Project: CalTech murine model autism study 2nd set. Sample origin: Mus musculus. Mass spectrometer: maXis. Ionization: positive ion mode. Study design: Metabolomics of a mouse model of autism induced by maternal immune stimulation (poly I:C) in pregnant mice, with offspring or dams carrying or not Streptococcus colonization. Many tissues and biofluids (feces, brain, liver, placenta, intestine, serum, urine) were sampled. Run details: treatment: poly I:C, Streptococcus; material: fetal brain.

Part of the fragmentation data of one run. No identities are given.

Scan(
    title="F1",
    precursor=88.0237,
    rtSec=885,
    peaks=[(86.0063,1.00),(78.0010,0.37),(74.9348,0.17)]
)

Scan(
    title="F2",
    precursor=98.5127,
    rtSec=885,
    peaks=[(96.0094,1.00),(87.0052,0.91),(97.0109,0.29),(77.9993,0.10),(90.9514,0.08),(88.0244,0.05),(86.0067,0.04),(92.9489,0.04),(96.1293,0.04),(88.0055,0.03),(89.9509,0.02),(89.0016,0.02)]
)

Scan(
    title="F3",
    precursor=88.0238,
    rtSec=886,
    peaks=[(86.0058,1.00),(77.0005,0.95),(74.9393,0.77),(82.9913,0.73),(78.0000,0.64),(86.0590,0.45)]
)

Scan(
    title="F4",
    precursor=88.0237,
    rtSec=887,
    peaks=[(86.0060,1.00),(77.9982,0.13),(84.0040,0.13),(82.9972,0.11)]
)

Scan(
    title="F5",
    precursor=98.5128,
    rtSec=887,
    peaks=[(96.0099,1.00),(87.0047,0.81),(97.0112,0.09),(86.0087,0.09),(90.9478,0.05),(95.0130,0.04),(77.9977,0.03),(88.0054,0.02),(88.0209,0.02),(86.9355,0.01),(91.0095,0.01),(96.9896,0.01)]
)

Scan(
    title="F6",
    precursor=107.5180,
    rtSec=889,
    peaks=[(95.0127,1.00),(86.0069,0.81),(87.0034,0.46),(89.0109,0.22),(93.0218,0.14),(97.9513,0.14),(104.0178,0.11),(77.0034,0.11),(98.0161,0.11),(104.9865,0.09),(99.8872,0.04)]
)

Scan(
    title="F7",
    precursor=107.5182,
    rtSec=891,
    peaks=[(95.0127,1.00),(86.0068,0.57),(96.0128,0.53),(87.0047,0.43),(98.0154,0.36),(105.0135,0.25),(95.0305,0.24),(77.0017,0.20),(85.0091,0.20),(87.0932,0.18),(94.9893,0.18),(97.0099,0.15),(103.9558,0.13),(104.0170,0.10),(104.0028,0.09)]
)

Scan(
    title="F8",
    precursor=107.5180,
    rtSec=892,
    peaks=[(86.0061,1.00),(95.0126,0.96),(96.0107,0.29),(87.0044,0.29),(88.9529,0.13),(86.0345,0.10),(97.9555,0.09),(93.9933,0.08),(98.0164,0.08),(86.0481,0.07),(93.0189,0.06),(100.1072,0.06),(105.0307,0.05)]
)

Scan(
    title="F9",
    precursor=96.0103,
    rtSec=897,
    peaks=[(87.0049,1.00),(96.0091,0.83),(77.9976,0.09),(90.9512,0.07)]
)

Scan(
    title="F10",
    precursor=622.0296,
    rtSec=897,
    peaks=[(622.0289,1.00),(245.9384,0.15),(393.9707,0.15),(331.9580,0.10),(246.9280,0.07),(329.9608,0.07),(291.9412,0.07),(540.0060,0.06),(289.9496,0.06),(267.9453,0.06),(310.9348,0.06),(274.9328,0.06),(287.9453,0.06),(524.0006,0.05),(413.9738,0.05),(307.9553,0.05),(411.9814,0.05),(227.9278,0.05),(257.1545,0.05),(596.6459,0.05),(332.7412,0.05),(475.9969,0.05),(536.8160,0.05),(288.9381,0.04),(477.0148,0.04),(333.9444,0.04),(445.7094,0.04),(242.1857,0.04),(143.0204,0.04),(241.9449,0.04),(308.9669,0.04),(244.9322,0.04),(226.8970,0.03),(230.9734,0.03),(172.8627,0.03),(258.8991,0.03)]
)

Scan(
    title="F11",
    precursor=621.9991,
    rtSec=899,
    peaks=[(413.9816,1.00),(243.9411,0.79),(245.9368,0.64),(329.9562,0.63),(248.9159,0.62),(247.9392,0.57),(285.9591,0.56),(353.9544,0.56),(287.9524,0.55),(206.9731,0.52),(289.9504,0.51),(331.9523,0.49),(476.0074,0.49),(227.9246,0.48),(383.1481,0.48),(232.9275,0.44),(349.9661,0.44),(311.9479,0.42),(123.0139,0.40),(267.9433,0.40),(106.0407,0.38),(139.0918,0.38),(160.9663,0.38),(317.0118,0.37),(211.1093,0.36),(269.9407,0.36),(270.9131,0.36),(568.0356,0.36),(228.9328,0.35),(334.9407,0.35),(393.9745,0.35),(307.9582,0.34),(241.9495,0.33),(334.9590,0.33),(558.0115,0.33),(204.9757,0.31)]
)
